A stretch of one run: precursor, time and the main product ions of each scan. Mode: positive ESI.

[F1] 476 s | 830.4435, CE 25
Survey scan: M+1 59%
762.4576 : 1000; 184.0729 : 961; 700.4874 : 506; 450.2971 : 486; 146.9814 : 399; 716.4523 : 395; 495.4398 : 329; 830.4331 : 319; 641.4137 : 301; 517.4221 : 288; 534.2490 : 281; 86.0967 : 228; 647.4996 : 121; 657.3753 : 82; 771.4927 : 74; 207.9976 : 67; 475.1768 : 44; 268.0251 : 44

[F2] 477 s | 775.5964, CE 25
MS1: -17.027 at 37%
184.0729 : 1000; 775.5918 : 77; 86.0967 : 53; 104.1072 : 39; 146.9815 : 25; 444.2185 : 18; 124.9995 : 17; 185.0764 : 15; 593.4536 : 10

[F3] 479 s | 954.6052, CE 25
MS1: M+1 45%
649.5175 : 1000; 286.9896 : 477; 339.2882 : 78; 287.9945 : 68; 81.0700 : 46; 95.0857 : 46; 104.1071 : 45; 109.1014 : 41; 131.0856 : 34; 93.0700 : 34; 86.0965 : 31; 91.0545 : 30; 107.0857 : 30; 265.2520 : 30; 417.9279 : 30; 105.0699 : 30; 121.1011 : 28; 135.1166 : 27

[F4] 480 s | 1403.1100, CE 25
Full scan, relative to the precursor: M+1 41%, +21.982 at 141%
184.0728 : 1000; 185.0764 : 68; 702.5695 : 46; 86.0968 : 46; 701.5576 : 44; 724.5434 : 30; 665.4698 : 25; 1403.0956 : 22; 104.1072 : 22; 541.4778 : 21; 146.9815 : 20; 723.5399 : 19; 725.5447 : 17; 664.4661 : 17; 540.4733 : 16; 700.4880 : 15; 666.4725 : 15; 198.0885 : 14

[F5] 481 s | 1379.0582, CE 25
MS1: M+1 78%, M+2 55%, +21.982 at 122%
184.0728 : 1000; 678.5056 : 87; 701.5669 : 55; 86.0968 : 36; 1379.0542 : 28; 104.1071 : 21; 861.5729 : 16; 700.4899 : 15; 146.9815 : 13; 198.0889 : 12; 124.9997 : 11

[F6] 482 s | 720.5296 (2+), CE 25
720.5316 : 1000; 863.4963 : 519; 184.0730 : 515; 518.4924 : 394; 500.4816 : 378; 690.9939 : 287; 691.4968 : 193; 461.7889 : 188; 86.0968 : 187; 864.4999 : 161; 501.4837 : 96; 280.2636 : 79; 519.4960 : 78; 680.4316 : 72; 804.4230 : 71; 462.2894 : 53; 104.1071 : 51; 262.2520 : 47

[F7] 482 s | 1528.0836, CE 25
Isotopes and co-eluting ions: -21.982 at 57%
723.5398 : 1000; 540.4741 : 997; 664.4667 : 989; 724.5428 : 847; 665.4701 : 721; 541.4774 : 598; 827.5379 : 536; 826.5346 : 522; 86.0968 : 499; 643.4683 : 490; 644.4719 : 459; 146.9816 : 378; 767.4599 : 343; 768.4639 : 314; 184.0730 : 171; 198.0888 : 121; 1528.0989 : 85; 104.1072 : 77

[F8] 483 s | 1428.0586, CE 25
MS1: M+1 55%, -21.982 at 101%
664.4662 : 1000; 723.5394 : 974; 724.5428 : 945; 540.4741 : 917; 665.4700 : 858; 541.4774 : 700; 726.5028 : 682; 727.5062 : 625; 146.9815 : 512; 86.0968 : 429; 667.4289 : 304; 543.4366 : 297; 668.4332 : 231; 544.4407 : 218; 1428.0583 : 156; 198.0887 : 126; 521.4551 : 85; 522.4587 : 64

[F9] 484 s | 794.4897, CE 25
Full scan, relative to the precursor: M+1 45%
726.5029 : 1000; 184.0729 : 817; 543.4371 : 556; 146.9814 : 520; 667.4295 : 508; 521.4555 : 224; 86.0968 : 200; 185.0768 : 60; 222.0883 : 39; 495.4392 : 23; 476.3133 : 20; 450.2975 : 20; 439.2244 : 20; 186.0772 : 18; 124.9998 : 17; 577.5190 : 17; 354.1295 : 16; 104.1071 : 15

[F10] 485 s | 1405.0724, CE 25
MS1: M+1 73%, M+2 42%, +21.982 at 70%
184.0729 : 1000; 704.5215 : 93; 701.5649 : 53; 86.0968 : 33; 1405.0665 : 27; 104.1072 : 18; 198.0886 : 16; 146.9815 : 15; 887.5851 : 14; 124.9998 : 13; 726.5034 : 12; 727.5060 : 11; 700.4890 : 10

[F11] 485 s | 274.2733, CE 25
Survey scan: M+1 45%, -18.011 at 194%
274.2733 : 1000; 256.2626 : 14; 106.0861 : 8

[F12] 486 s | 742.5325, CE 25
184.0730 : 1000; 162.9554 : 523; 683.4007 : 453; 86.0968 : 187; 521.4562 : 42; 559.4037 : 29; 125.0000 : 12

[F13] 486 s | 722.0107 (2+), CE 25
184.0729 : 1000; 722.0132 : 710; 476.3132 : 240; 450.2971 : 209; 86.0967 : 178; 185.0764 : 174; 863.4957 : 161; 521.4554 : 145; 607.9078 : 108; 518.4933 : 91; 680.4310 : 88; 967.7145 : 81; 461.7873 : 70; 500.4819 : 69; 608.4078 : 63; 594.9001 : 63; 186.0775 : 63; 444.2188 : 59

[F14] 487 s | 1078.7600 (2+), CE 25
726.5032 : 1000; 667.4295 : 478; 727.5060 : 469; 543.4369 : 453; 146.9814 : 445; 668.4329 : 202; 544.4414 : 182; 86.0968 : 180; 521.4563 : 143; 728.5082 : 69; 522.4576 : 50; 1430.0275 : 43; 1431.0182 : 41; 184.0732 : 33; 198.0888 : 31; 669.4371 : 31; 1078.7697 : 30; 545.4423 : 25

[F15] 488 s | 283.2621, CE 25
283.2616 : 1000; 265.1782 : 19; 95.0857 : 19; 247.1683 : 15; 265.2145 : 14; 81.0704 : 14; 83.0858 : 14; 109.1011 : 14; 89.0599 : 14; 266.2554 : 11; 97.1015 : 11; 121.1008 : 10; 248.2438 : 10; 135.1158 : 10; 133.0852 : 8; 123.1164 : 8; 111.1165 : 7; 85.1012 : 7

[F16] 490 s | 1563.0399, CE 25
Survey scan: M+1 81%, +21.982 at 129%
184.0729 : 1000; 704.5217 : 215; 727.5059 : 87; 726.5031 : 69; 146.9816 : 67; 86.0968 : 58; 543.4384 : 39; 728.5085 : 36; 544.4398 : 34; 668.4361 : 33; 667.4301 : 28; 104.1069 : 18; 521.4557 : 15; 522.4602 : 13; 124.9996 : 13; 669.4332 : 12; 545.4449 : 11

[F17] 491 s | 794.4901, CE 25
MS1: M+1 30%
184.0728 : 1000; 726.5029 : 252; 146.9814 : 128; 543.4376 : 124; 667.4298 : 117; 185.0765 : 87; 86.0967 : 79; 521.4551 : 55; 222.0885 : 42; 186.0779 : 33; 354.1315 : 20; 124.9997 : 17; 104.1070 : 16; 735.4286 : 15; 550.3490 : 14; 282.1104 : 14; 495.4407 : 12; 341.1224 : 10

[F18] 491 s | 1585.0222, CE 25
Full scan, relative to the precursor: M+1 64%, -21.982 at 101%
726.5029 : 1000; 543.4371 : 538; 667.4298 : 500; 146.9815 : 499; 184.0730 : 291; 521.4561 : 196; 86.0968 : 187; 727.5078 : 71; 544.4408 : 48; 668.4325 : 39; 476.3102 : 32; 541.4771 : 25; 439.2222 : 23; 728.5093 : 22; 104.1071 : 21; 724.5421 : 20; 540.4767 : 18; 669.4360 : 18

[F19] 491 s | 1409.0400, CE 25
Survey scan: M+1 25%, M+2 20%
184.0729 : 1000; 704.5212 : 139; 705.5247 : 139; 185.0765 : 76; 1409.0382 : 63; 86.0968 : 32; 198.0886 : 16; 124.9997 : 12; 104.1073 : 10

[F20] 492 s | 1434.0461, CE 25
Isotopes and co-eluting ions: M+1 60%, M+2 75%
184.0729 : 1000; 704.5213 : 116; 730.5367 : 113; 1434.0511 : 43; 86.0968 : 34; 198.0885 : 17; 124.9998 : 12; 104.1072 : 11

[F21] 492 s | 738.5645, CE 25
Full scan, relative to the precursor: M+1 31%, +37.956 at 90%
184.0729 : 1000; 738.5540 : 85; 86.0968 : 32; 597.4811 : 16; 124.9998 : 14; 104.1071 : 11

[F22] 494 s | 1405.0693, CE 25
184.0729 : 1000; 704.5211 : 84; 701.5579 : 38; 86.0968 : 34; 1405.0779 : 21; 887.5872 : 15; 104.1068 : 14; 124.9999 : 13

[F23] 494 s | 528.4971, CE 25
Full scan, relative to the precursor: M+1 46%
283.2625 : 1000; 528.4973 : 340

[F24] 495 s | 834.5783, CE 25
184.0729 : 1000; 649.5175 : 417; 86.0967 : 36; 95.0858 : 33; 339.2898 : 31; 81.0702 : 31; 222.0891 : 29; 93.0703 : 27; 265.2518 : 25; 576.3654 : 24; 131.0856 : 22; 91.0545 : 22; 121.1015 : 21; 117.0699 : 19; 109.1013 : 19; 135.1168 : 18; 83.0859 : 18; 125.0000 : 17

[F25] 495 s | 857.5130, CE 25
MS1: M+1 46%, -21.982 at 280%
283.0182 : 1000; 184.0729 : 758; 857.5060 : 183; 575.5024 : 168; 207.9977 : 107; 185.0763 : 82; 597.4824 : 59; 672.5081 : 49; 86.0968 : 42; 120.9661 : 24; 789.4659 : 21; 615.4905 : 20; 265.0079 : 19; 650.5137 : 16; 95.0858 : 14; 324.0433 : 14; 81.0702 : 14; 203.0518 : 13

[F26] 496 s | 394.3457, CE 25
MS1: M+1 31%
394.3457 : 1000

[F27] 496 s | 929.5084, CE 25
286.9896 : 1000; 929.5105 : 674; 305.0005 : 46; 485.2026 : 29; 268.9797 : 27; 625.2727 : 21; 463.2180 : 20; 647.2539 : 17; 767.4536 : 17; 349.2090 : 12; 652.5385 : 12; 626.5223 : 11

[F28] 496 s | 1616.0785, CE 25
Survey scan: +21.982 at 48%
184.0729 : 1000; 730.5364 : 123; 731.5399 : 98; 185.0765 : 58; 86.0968 : 29; 752.5142 : 11

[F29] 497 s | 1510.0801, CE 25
184.0729 : 1000; 780.5521 : 102; 730.5367 : 101; 86.0968 : 39; 1510.0798 : 28; 198.0885 : 18; 124.9998 : 13; 104.1072 : 11

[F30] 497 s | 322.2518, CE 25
322.2519 : 1000; 251.1658 : 8

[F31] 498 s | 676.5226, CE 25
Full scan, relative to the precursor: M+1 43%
184.0729 : 1000; 676.5300 : 41; 185.0763 : 28; 86.0967 : 26; 124.9997 : 11

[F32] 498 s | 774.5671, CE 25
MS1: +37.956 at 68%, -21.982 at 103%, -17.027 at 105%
184.0729 : 1000; 774.5629 : 73; 86.0968 : 41; 591.4963 : 29; 730.5404 : 15; 124.9999 : 14; 715.4831 : 12; 476.3146 : 11; 339.2890 : 10

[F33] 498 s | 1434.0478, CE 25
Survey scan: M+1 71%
184.0729 : 1000; 730.5370 : 124; 704.5215 : 115; 1434.0505 : 45; 86.0968 : 34; 198.0885 : 17; 124.9998 : 13; 104.1072 : 11

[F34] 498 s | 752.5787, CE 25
569.4528 : 1000; 146.9815 : 990; 184.0730 : 641; 693.4450 : 633; 547.4711 : 342; 86.0968 : 281; 439.2214 : 57; 237.2210 : 34; 121.1013 : 18; 476.3131 : 18; 81.0703 : 18; 135.1168 : 16; 95.0859 : 15; 97.1013 : 15; 83.0859 : 13; 123.1170 : 13; 164.9921 : 11; 498.2933 : 11

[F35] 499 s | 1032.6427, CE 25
1032.6415 : 1000; 870.5891 : 103

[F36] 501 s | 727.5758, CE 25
184.0730 : 1000; 146.9815 : 392; 544.4408 : 364; 668.4335 : 246; 86.0968 : 141; 522.4596 : 123; 185.0764 : 69; 543.4377 : 62; 667.4317 : 23; 147.9848 : 22; 521.4574 : 20; 87.0999 : 15; 124.9996 : 13

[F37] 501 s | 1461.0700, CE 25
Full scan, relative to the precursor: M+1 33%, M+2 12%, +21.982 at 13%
184.0729 : 1000; 730.5367 : 128; 731.5400 : 127; 185.0765 : 69; 1461.0701 : 43; 86.0968 : 34; 198.0886 : 18; 124.9999 : 13

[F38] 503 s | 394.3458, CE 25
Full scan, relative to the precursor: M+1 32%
394.3458 : 1000; 323.2593 : 6

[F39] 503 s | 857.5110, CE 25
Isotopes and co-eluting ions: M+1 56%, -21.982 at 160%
184.0730 : 1000; 283.0184 : 572; 857.5032 : 123; 185.0766 : 117; 575.5026 : 83; 207.9978 : 52; 86.0968 : 50; 597.4811 : 43; 88.1124 : 31; 672.5015 : 25; 124.9997 : 24; 120.9662 : 17; 674.5121 : 17; 265.0080 : 16; 798.5062 : 14; 146.9809 : 12

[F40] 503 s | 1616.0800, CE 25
184.0730 : 1000; 146.9814 : 136; 730.5350 : 116; 752.5203 : 115; 569.4506 : 95; 86.0967 : 91; 731.5367 : 86; 693.4424 : 62; 185.0761 : 57; 753.5155 : 43; 104.1073 : 32; 547.4670 : 31; 570.4612 : 26; 301.8595 : 25; 694.4432 : 21; 571.4637 : 20; 754.5253 : 20; 471.3447 : 16

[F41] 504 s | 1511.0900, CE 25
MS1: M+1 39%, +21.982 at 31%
184.0729 : 1000; 730.5367 : 65; 185.0764 : 62; 780.5517 : 61; 781.5538 : 61; 731.5402 : 54; 86.0968 : 47; 1511.0875 : 37; 198.0887 : 24; 104.1070 : 14; 146.9814 : 13; 124.9998 : 11

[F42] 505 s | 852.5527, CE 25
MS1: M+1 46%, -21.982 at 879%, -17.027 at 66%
669.4836 : 1000; 184.0729 : 371; 793.4749 : 351; 146.9815 : 315; 305.9799 : 292; 575.5026 : 234; 86.0968 : 216; 647.5021 : 76; 104.1070 : 39; 95.0854 : 32; 765.4378 : 31; 81.0701 : 29; 513.2393 : 24; 109.1011 : 22; 185.0759 : 20; 465.2363 : 20; 121.1009 : 14; 91.0542 : 13

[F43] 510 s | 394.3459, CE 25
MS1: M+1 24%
394.3466 : 1000; 355.2517 : 6; 364.2582 : 5

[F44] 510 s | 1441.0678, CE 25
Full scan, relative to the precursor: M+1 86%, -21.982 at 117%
652.4661 : 1000; 711.5396 : 986; 528.4739 : 761; 752.5183 : 617; 569.4524 : 341; 146.9814 : 278; 693.4451 : 261; 86.0968 : 236; 1441.0724 : 81; 547.4703 : 73; 198.0885 : 69; 184.0730 : 61; 653.4659 : 19; 744.5526 : 17; 506.4943 : 17; 712.5402 : 16; 529.4767 : 14; 104.1064 : 14

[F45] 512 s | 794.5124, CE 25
184.0729 : 1000; 185.0765 : 218; 162.9554 : 111; 735.4349 : 111; 86.0968 : 83; 186.0775 : 81; 124.9997 : 21; 726.5042 : 14; 611.4416 : 11; 573.4855 : 10

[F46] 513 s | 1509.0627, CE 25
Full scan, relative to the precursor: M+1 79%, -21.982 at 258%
146.9816 : 1000; 184.0730 : 816; 752.5192 : 768; 779.5370 : 688; 778.5327 : 628; 753.5220 : 619; 86.0968 : 615; 569.4533 : 525; 595.4687 : 463; 693.4455 : 378; 596.4717 : 360; 570.4568 : 353; 720.4633 : 281; 719.4579 : 271; 694.4484 : 256; 652.4666 : 231; 198.0885 : 220; 711.5400 : 218

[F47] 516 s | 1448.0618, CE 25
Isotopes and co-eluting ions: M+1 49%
184.0729 : 1000; 756.5521 : 107; 692.5207 : 106; 1448.0665 : 46; 86.0968 : 36; 198.0884 : 16; 547.4713 : 16; 104.1072 : 13

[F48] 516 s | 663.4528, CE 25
184.0729 : 1000; 495.2650 : 433; 551.3275 : 327; 607.3898 : 207; 185.0766 : 152; 439.2024 : 88; 522.4598 : 78; 663.4432 : 29; 86.0969 : 23

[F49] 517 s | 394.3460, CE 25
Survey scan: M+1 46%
394.3458 : 1000; 130.1592 : 10

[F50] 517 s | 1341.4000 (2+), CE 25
310.2119 : 1000; 211.1436 : 978; 537.3353 : 751; 763.5049 : 715; 381.2491 : 684; 559.3586 : 607; 183.1490 : 567; 373.2799 : 547; 315.1812 : 517; 636.4071 : 473; 862.5770 : 472; 650.4214 : 459; 933.6092 : 452; 438.2677 : 442; 990.6251 : 380; 227.1750 : 348; 129.1021 : 347; 494.3352 : 347

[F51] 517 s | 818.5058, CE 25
184.0729 : 1000; 86.0968 : 40; 124.9998 : 19; 759.4354 : 13

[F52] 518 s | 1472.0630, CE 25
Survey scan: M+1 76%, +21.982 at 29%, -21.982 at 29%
184.0729 : 1000; 780.5521 : 118; 692.5209 : 107; 86.0968 : 42; 1472.0654 : 36; 198.0887 : 22; 146.9816 : 12; 124.9999 : 12; 104.1071 : 10

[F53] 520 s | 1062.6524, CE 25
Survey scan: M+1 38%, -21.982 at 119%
1062.6520 : 1000; 900.5995 : 95

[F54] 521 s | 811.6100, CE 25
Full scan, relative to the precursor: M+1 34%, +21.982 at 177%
184.0729 : 1000; 185.0765 : 145; 626.5205 : 51; 86.0968 : 48; 811.6210 : 46; 104.1071 : 44; 186.0776 : 37; 670.4858 : 33; 483.3633 : 33; 482.3609 : 25; 752.4722 : 25; 124.9998 : 20; 146.9814 : 16; 164.0080 : 11; 628.4772 : 11; 768.4683 : 10; 339.2905 : 10

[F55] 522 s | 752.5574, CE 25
569.4526 : 1000; 184.0729 : 887; 146.9814 : 761; 693.4450 : 533; 86.0968 : 270; 547.4711 : 268; 439.2220 : 33; 95.0856 : 17; 81.0703 : 16; 135.1165 : 15; 124.9995 : 14; 437.2066 : 13; 121.1011 : 12; 476.3147 : 11; 83.0858 : 11; 237.2211 : 11

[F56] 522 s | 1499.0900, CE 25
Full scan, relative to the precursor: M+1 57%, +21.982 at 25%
184.0728 : 1000; 780.5509 : 63; 185.0764 : 62; 781.5549 : 61; 718.5378 : 52; 719.5439 : 51; 86.0968 : 48; 1499.0815 : 43; 198.0883 : 24; 146.9814 : 24; 124.9999 : 14; 104.1072 : 13

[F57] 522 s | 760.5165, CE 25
184.0729 : 1000; 575.5022 : 397; 619.4678 : 238; 164.0079 : 127; 186.0774 : 92; 185.0764 : 91; 717.4456 : 76; 120.9659 : 58; 701.4506 : 48; 86.0968 : 44; 597.4860 : 32; 146.9815 : 30; 311.2574 : 30; 95.0858 : 30; 81.0702 : 25; 109.1013 : 21; 121.1012 : 21; 187.0804 : 20

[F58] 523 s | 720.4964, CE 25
184.0729 : 1000; 185.0765 : 231; 186.0774 : 74; 86.0968 : 32; 385.2728 : 15; 124.9997 : 14

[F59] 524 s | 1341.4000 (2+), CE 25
310.2118 : 1000; 211.1435 : 842; 537.3362 : 716; 763.5046 : 618; 373.2806 : 554; 559.3596 : 522; 381.2485 : 496; 183.1488 : 479; 933.6124 : 478; 315.1808 : 475; 650.4222 : 448; 636.4062 : 441; 862.5724 : 427; 438.2694 : 399; 607.4156 : 325; 764.4974 : 314; 494.3318 : 310; 707.4450 : 305

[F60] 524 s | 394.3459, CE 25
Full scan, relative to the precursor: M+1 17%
394.3459 : 1000; 394.3999 : 53

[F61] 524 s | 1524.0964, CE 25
184.0729 : 1000; 718.5368 : 108; 806.5677 : 107; 86.0968 : 47; 1524.0969 : 33; 198.0887 : 24; 124.9998 : 13; 104.1071 : 12

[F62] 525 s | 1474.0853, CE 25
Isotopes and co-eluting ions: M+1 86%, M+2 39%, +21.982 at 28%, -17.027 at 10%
184.0729 : 1000; 756.5525 : 120; 718.5366 : 112; 1474.0817 : 40; 86.0968 : 37; 198.0887 : 20; 104.1072 : 12; 124.9998 : 11

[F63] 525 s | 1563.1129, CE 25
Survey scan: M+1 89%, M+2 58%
184.0729 : 1000; 185.0765 : 60; 756.5536 : 58; 807.5712 : 56; 757.5555 : 55; 86.0968 : 54; 806.5662 : 53; 1563.1171 : 30; 198.0885 : 26; 146.9814 : 23; 740.5172 : 18; 104.1072 : 18; 124.9997 : 17; 741.5267 : 10

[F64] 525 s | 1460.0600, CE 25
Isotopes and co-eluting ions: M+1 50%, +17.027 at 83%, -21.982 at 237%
184.0729 : 1000; 741.5277 : 545; 740.5185 : 344; 682.4622 : 330; 146.9815 : 320; 742.5342 : 288; 558.4635 : 228; 86.0968 : 212; 557.4523 : 189; 683.4728 : 161; 681.4449 : 155; 730.5372 : 152; 1460.0709 : 123; 559.4724 : 96; 198.0883 : 66; 536.4739 : 59; 535.4703 : 59; 756.5586 : 30

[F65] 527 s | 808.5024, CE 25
184.0729 : 1000; 185.0765 : 102; 222.0885 : 44; 86.0968 : 41; 186.0774 : 35; 550.3486 : 20; 124.9997 : 20; 354.1301 : 19; 341.1225 : 19; 282.1095 : 13; 740.5179 : 12; 650.4375 : 11

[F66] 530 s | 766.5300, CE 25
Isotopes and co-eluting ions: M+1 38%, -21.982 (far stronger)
146.9815 : 1000; 583.4685 : 989; 766.5349 : 721; 707.4609 : 611; 184.0730 : 601; 561.4866 : 343; 86.0968 : 297; 185.0766 : 74; 186.0780 : 31; 95.0859 : 27; 81.0701 : 27; 453.2364 : 26; 439.2205 : 25; 339.2897 : 23; 313.2730 : 20; 121.1011 : 18; 135.1165 : 18; 83.0857 : 17

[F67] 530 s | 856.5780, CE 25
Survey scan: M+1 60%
184.0729 : 1000; 86.0968 : 65; 146.9816 : 41; 673.5117 : 22; 124.9999 : 22; 515.3696 : 21; 531.3662 : 18; 797.5057 : 15; 388.1848 : 12; 304.0923 : 11

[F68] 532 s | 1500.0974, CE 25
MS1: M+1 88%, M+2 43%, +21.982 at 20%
184.0729 : 1000; 756.5530 : 68; 744.5529 : 66; 1500.0959 : 41; 86.0968 : 40; 782.5696 : 39; 718.5370 : 39; 198.0884 : 21; 124.9996 : 13; 104.1073 : 12

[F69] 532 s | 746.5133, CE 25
184.0729 : 1000; 185.0765 : 249; 186.0774 : 105; 86.0968 : 33; 385.2728 : 20; 124.9998 : 16

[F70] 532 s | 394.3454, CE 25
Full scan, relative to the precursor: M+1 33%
394.3460 : 1000

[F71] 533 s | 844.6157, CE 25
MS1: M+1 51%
264.2680 : 1000; 184.0730 : 304; 844.6140 : 259; 520.5079 : 171; 502.4975 : 140; 252.2682 : 104; 282.2787 : 90; 504.5130 : 65; 490.4973 : 39; 256.2630 : 27; 85.0288 : 20; 86.0968 : 19; 682.5573 : 15; 785.4442 : 14; 91.0393 : 12; 145.0488 : 12; 97.0285 : 11

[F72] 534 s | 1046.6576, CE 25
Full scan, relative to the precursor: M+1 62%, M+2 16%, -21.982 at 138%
1046.6569 : 1000; 884.6049 : 100

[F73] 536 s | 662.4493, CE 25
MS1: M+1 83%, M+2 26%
662.4431 : 1000; 227.0631 : 877; 436.3023 : 575; 184.0729 : 416; 104.1071 : 208; 269.1101 : 185; 521.4570 : 59; 211.1349 : 55; 324.1768 : 42; 644.4993 : 42; 620.4025 : 19; 86.0966 : 17

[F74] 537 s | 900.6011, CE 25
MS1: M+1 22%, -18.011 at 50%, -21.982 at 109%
900.5994 : 1000; 738.5445 : 10; 184.0732 : 7; 264.2684 : 6; 640.5347 : 6

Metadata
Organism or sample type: Homo sapiens
Acquired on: ABI Sciex 6600 TripleTOF
Study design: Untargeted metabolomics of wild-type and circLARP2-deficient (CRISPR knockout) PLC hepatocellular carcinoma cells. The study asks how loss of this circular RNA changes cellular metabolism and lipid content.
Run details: material: Cultured cells; genotype: wild type; strain: PLC/PRF/5 (PLC) hepatocellular carcinoma cell line; chromatography: HILIC; ACQUITY UPLC BEH Amide (100 x 2.1mm,1.7um)
Study: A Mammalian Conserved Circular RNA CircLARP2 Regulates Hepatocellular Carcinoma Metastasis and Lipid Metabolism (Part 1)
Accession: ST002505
